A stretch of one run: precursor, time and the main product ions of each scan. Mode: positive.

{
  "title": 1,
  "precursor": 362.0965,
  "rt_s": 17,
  "peak_list": [[85.0283, 52], [97.0297, 17], [116.9858, 11], [119.0173, 8], [127.0400, 39], [128.0226, 8], [140.0221, 19], [143.0032, 8], [145.0495, 47], [152.0200, 10], [155.0272, 19], [158.9957, 31], [161.0280, 13], [163.0603, 10], [170.0324, 11], [170.9968, 16], [177.0067, 21], [182.0373, 11], [185.0407, 23], [189.0060, 13], [191.0403, 51], [200.0453, 34], [201.0075, 32], [203.0520, 100], [209.0457, 27], [219.0162, 36], [237.0290, 18], [243.0172, 15], [261.0279, 27], [263.0588, 9], [272.0653, 17], [279.0390, 16], [281.0697, 22], [297.0501, 25], [321.0499, 20], [347.0890, 10]]
}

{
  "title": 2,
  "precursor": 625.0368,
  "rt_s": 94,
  "peak_list": [[540.0062, 10], [622.0290, 100], [623.0320, 18]]
}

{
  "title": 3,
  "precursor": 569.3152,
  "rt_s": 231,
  "peak_list": [[569.3124, 100]]
}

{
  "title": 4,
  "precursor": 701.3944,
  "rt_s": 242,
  "peak_list": [[602.0261, 3], [622.0288, 5], [644.0082, 11], [701.3939, 100]]
}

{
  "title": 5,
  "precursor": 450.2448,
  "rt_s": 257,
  "peak_list": [[89.0548, 6], [133.0847, 5], [144.0767, 5], [149.0091, 6], [177.1100, 5], [233.0698, 5], [447.2335, 26], [447.7422, 5], [448.2391, 6], [450.2442, 100]]
}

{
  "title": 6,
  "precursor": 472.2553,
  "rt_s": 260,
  "peak_list": [[133.0849, 7], [144.0763, 11], [469.2474, 19], [469.7515, 8], [472.2565, 100]]
}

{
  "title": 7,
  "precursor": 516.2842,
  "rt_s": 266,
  "peak_list": [[166.0926, 4], [513.2731, 12], [513.7659, 4], [516.2825, 100]]
}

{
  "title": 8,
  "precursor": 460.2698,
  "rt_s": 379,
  "peak_list": [[107.0867, 18], [111.0397, 6], [119.0853, 100], [120.0890, 16], [135.0795, 47], [136.0840, 7], [281.1395, 8]]
}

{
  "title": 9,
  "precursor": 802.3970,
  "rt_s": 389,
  "peak_list": [[122.0600, 6], [140.0700, 7], [152.0719, 17], [170.0823, 8], [188.0923, 13], [220.0373, 9], [294.0718, 6], [324.0814, 4], [337.2746, 88], [338.2784, 18], [339.2842, 4], [350.1493, 5], [478.2939, 7], [538.2902, 30], [539.2859, 4], [556.3036, 100], [557.3062, 35], [558.3121, 8], [586.3156, 11], [587.3183, 5], [604.3200, 11], [605.3322, 6], [640.3445, 4], [660.5995, 5], [766.3807, 11], [767.3961, 4], [784.3859, 9], [802.3987, 5]]
}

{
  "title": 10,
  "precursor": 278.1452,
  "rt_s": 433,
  "peak_list": [[67.0564, 6], [81.0722, 10], [95.0871, 5], [98.9753, 13], [104.1037, 5], [105.0682, 4], [112.9914, 13], [120.0249, 4], [127.0356, 7], [128.0242, 7], [131.0015, 82], [140.9868, 8], [144.9820, 6], [147.0008, 4], [147.0310, 6], [149.0120, 100], [156.0360, 28], [158.9961, 15], [161.0141, 5], [167.0224, 47], [177.0082, 8], [184.0741, 5], [185.0324, 5], [189.0063, 5], [191.0208, 14], [195.0184, 8], [203.0212, 10], [205.0353, 7], [219.1752, 9], [227.0208, 5]]
}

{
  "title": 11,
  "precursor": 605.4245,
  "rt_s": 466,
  "peak_list": [[605.3350, 4], [605.4232, 100]]
}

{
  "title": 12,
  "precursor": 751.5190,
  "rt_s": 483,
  "peak_list": [[291.2336, 5], [579.5374, 9], [580.5350, 5], [751.5162, 100]]
}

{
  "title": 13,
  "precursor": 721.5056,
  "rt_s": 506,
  "peak_list": [[184.0724, 3], [577.5139, 3], [578.5184, 2], [603.5294, 3], [625.5244, 3], [721.5090, 100]]
}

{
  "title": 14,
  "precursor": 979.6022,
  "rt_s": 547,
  "peak_list": [[282.2791, 11], [283.2799, 3], [304.2636, 23], [305.2681, 8], [306.2787, 27], [307.2791, 7], [308.2949, 12], [310.3120, 2], [402.2413, 3], [573.4791, 5], [574.4915, 3], [575.5013, 14], [576.5131, 8], [577.5165, 6], [578.5166, 3], [597.4842, 6], [598.4939, 4], [601.5193, 2], [683.3593, 3], [810.6052, 2], [979.5967, 100]]
}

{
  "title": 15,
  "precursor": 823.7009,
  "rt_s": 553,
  "peak_list": [[184.0761, 6], [423.3453, 100], [424.3474, 39], [425.3503, 6], [637.4922, 10], [687.6263, 24], [688.6267, 7]]
}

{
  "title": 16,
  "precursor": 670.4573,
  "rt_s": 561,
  "peak_list": [[155.0081, 4], [575.5015, 22], [576.5098, 10], [577.5187, 5], [667.3992, 9], [668.4096, 6], [670.4548, 100]]
}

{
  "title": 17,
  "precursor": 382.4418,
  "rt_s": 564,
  "peak_list": [[161.1331, 5], [382.4417, 100]]
}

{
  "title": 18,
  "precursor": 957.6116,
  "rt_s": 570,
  "peak_list": [[243.2133, 6], [253.1593, 4], [261.2195, 15], [263.2368, 8], [279.2325, 40], [280.2341, 6], [282.2794, 39], [283.2803, 7], [306.2750, 6], [335.2537, 10], [337.2729, 100], [338.2750, 27], [339.2837, 6], [353.2672, 62], [354.2691, 13], [515.3163, 6], [551.4984, 5], [575.5064, 13], [615.4976, 45], [616.5029, 17], [617.5014, 5], [633.4999, 5], [741.5377, 6], [759.5409, 6], [777.5470, 10], [778.5577, 6], [953.5847, 14], [954.5900, 20], [955.5907, 17], [957.6080, 4]]
}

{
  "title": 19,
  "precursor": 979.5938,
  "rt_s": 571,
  "peak_list": [[282.2794, 20], [283.2869, 4], [304.2603, 23], [305.2653, 8], [306.2783, 40], [307.2841, 8], [308.2931, 15], [309.2927, 3], [573.4907, 7], [574.4863, 5], [575.5024, 31], [576.5057, 12], [577.5176, 6], [597.4874, 7], [601.5269, 4], [602.5192, 3], [603.5283, 3], [683.3493, 4], [699.3622, 3], [979.6004, 100]]
}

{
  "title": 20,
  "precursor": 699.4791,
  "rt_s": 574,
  "peak_list": [[109.1046, 5], [149.1334, 6], [184.0716, 7], [265.2514, 7], [337.2726, 7], [577.5233, 6], [599.4301, 6], [599.5042, 37], [600.5098, 11], [601.5189, 30], [602.5291, 14], [603.5322, 42], [604.5400, 9], [605.5477, 7], [697.4731, 8], [699.4752, 100]]
}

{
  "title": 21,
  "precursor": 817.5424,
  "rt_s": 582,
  "peak_list": [[184.0730, 100], [185.0763, 8], [814.6289, 8], [815.6341, 6], [817.5436, 50]]
}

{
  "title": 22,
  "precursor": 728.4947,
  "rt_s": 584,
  "peak_list": [[306.2787, 4], [563.3726, 3], [605.5464, 3], [631.5603, 4], [679.4716, 3], [725.5193, 3], [728.4959, 100]]
}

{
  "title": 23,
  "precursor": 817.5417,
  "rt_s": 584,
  "peak_list": [[184.0729, 100], [185.0761, 7], [631.5663, 6], [814.6312, 10], [815.6339, 6], [817.5444, 21]]
}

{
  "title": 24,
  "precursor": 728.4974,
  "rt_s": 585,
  "peak_list": [[117.0910, 3], [151.1125, 3], [306.2819, 7], [337.1038, 7], [629.4816, 3], [631.5711, 4], [728.4950, 100]]
}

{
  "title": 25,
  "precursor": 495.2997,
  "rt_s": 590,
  "peak_list": [[494.5692, 24], [495.3011, 100], [495.5759, 7]]
}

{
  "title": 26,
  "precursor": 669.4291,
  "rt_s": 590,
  "peak_list": [[337.2715, 4], [575.5046, 15], [646.4266, 5], [646.9317, 6], [667.4089, 19], [669.4284, 100]]
}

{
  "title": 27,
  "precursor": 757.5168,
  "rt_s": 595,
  "peak_list": [[184.0743, 85], [185.0725, 5], [306.2806, 16], [320.2591, 11], [433.2292, 4], [755.4564, 10], [757.5179, 100]]
}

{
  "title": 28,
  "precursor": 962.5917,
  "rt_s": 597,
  "peak_list": [[335.2586, 1], [681.3427, 6], [682.3403, 2], [683.3591, 3], [684.3700, 1], [799.5249, 1], [962.5899, 100]]
}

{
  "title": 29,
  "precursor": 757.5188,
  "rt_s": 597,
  "peak_list": [[184.0736, 60], [306.2781, 20], [307.2801, 3], [320.2542, 5], [322.2738, 2], [335.2625, 4], [337.2724, 5], [447.2903, 4], [755.4606, 8], [757.5180, 100]]
}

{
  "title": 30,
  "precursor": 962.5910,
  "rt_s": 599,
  "peak_list": [[681.3440, 6], [682.3416, 1], [683.3621, 5], [903.7598, 2], [962.5912, 100]]
}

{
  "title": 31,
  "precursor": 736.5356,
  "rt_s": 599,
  "peak_list": [[115.0760, 3], [117.0918, 5], [175.1297, 3], [184.0710, 2], [304.2573, 3], [306.2770, 3], [308.2953, 4], [597.4930, 2], [601.5198, 2], [619.4697, 4], [736.5339, 100]]
}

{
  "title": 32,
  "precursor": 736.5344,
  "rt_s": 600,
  "peak_list": [[108.0851, 3], [166.1265, 2], [175.1328, 2], [184.0745, 3], [304.2681, 2], [306.2827, 3], [307.2859, 2], [337.2756, 2], [599.5013, 2], [619.4692, 3], [718.4492, 2], [736.5333, 100]]
}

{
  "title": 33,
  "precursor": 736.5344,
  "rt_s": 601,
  "peak_list": [[120.9689, 3], [184.0730, 5], [304.2641, 5], [306.2794, 6], [308.2950, 3], [309.2946, 3], [335.2544, 2], [551.4705, 2], [597.4945, 4], [598.4988, 2], [599.5028, 4], [619.4695, 4], [717.4404, 3], [736.5303, 100]]
}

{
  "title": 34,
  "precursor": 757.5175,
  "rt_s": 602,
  "peak_list": [[184.0732, 100], [306.2791, 87], [307.2815, 20], [320.2599, 4], [322.2732, 7], [337.2768, 7], [433.2305, 16], [434.2333, 5], [755.4528, 7], [757.5167, 21]]
}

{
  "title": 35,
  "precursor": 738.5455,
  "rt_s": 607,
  "peak_list": [[304.2653, 1], [306.2806, 2], [307.2788, 1], [308.2957, 4], [309.2983, 1], [322.2753, 1], [337.2765, 1], [597.4896, 8], [598.4926, 3], [599.5020, 1], [601.5240, 1], [735.4446, 1], [735.4751, 1], [736.4614, 1], [738.5486, 100]]
}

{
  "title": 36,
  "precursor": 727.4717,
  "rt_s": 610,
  "peak_list": [[293.2117, 3], [302.2540, 3], [320.2578, 4], [591.3671, 2], [626.5287, 2], [631.4852, 2], [631.5546, 2], [704.4662, 7], [704.9651, 5], [724.4868, 3], [725.4460, 2], [727.4694, 100]]
}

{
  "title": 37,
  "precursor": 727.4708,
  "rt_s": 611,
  "peak_list": [[87.0440, 5], [293.2059, 4], [302.2513, 8], [320.2659, 13], [337.2772, 7], [605.5526, 5], [627.4597, 10], [627.5410, 7], [629.4847, 5], [631.5059, 5], [631.5718, 5], [704.4723, 7], [704.9663, 5], [725.4542, 6], [725.5136, 5], [727.4713, 100]]
}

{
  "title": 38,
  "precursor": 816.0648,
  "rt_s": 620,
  "peak_list": [[184.0731, 63], [185.0748, 4], [813.5182, 4], [814.5483, 11], [816.0608, 100]]
}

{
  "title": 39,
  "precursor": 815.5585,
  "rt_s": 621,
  "peak_list": [[184.0734, 55], [185.0765, 3], [447.2957, 2], [679.4565, 2], [813.5157, 6], [815.5592, 100]]
}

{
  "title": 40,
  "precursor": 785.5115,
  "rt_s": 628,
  "peak_list": [[184.0733, 100], [785.5115, 83]]
}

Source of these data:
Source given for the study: food metagenome
Acquired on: maXis
Preparation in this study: Food samples extracted following Global FoodOmics protocol; analysed by untargeted LC-MS/MS on a maXis qTOF instrument; injection volume and dilution vary.
Study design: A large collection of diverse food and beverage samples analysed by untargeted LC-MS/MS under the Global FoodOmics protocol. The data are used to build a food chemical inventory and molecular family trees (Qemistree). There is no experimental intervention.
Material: uncooked quinoa
Study: GFOP - subsets - Qemistree
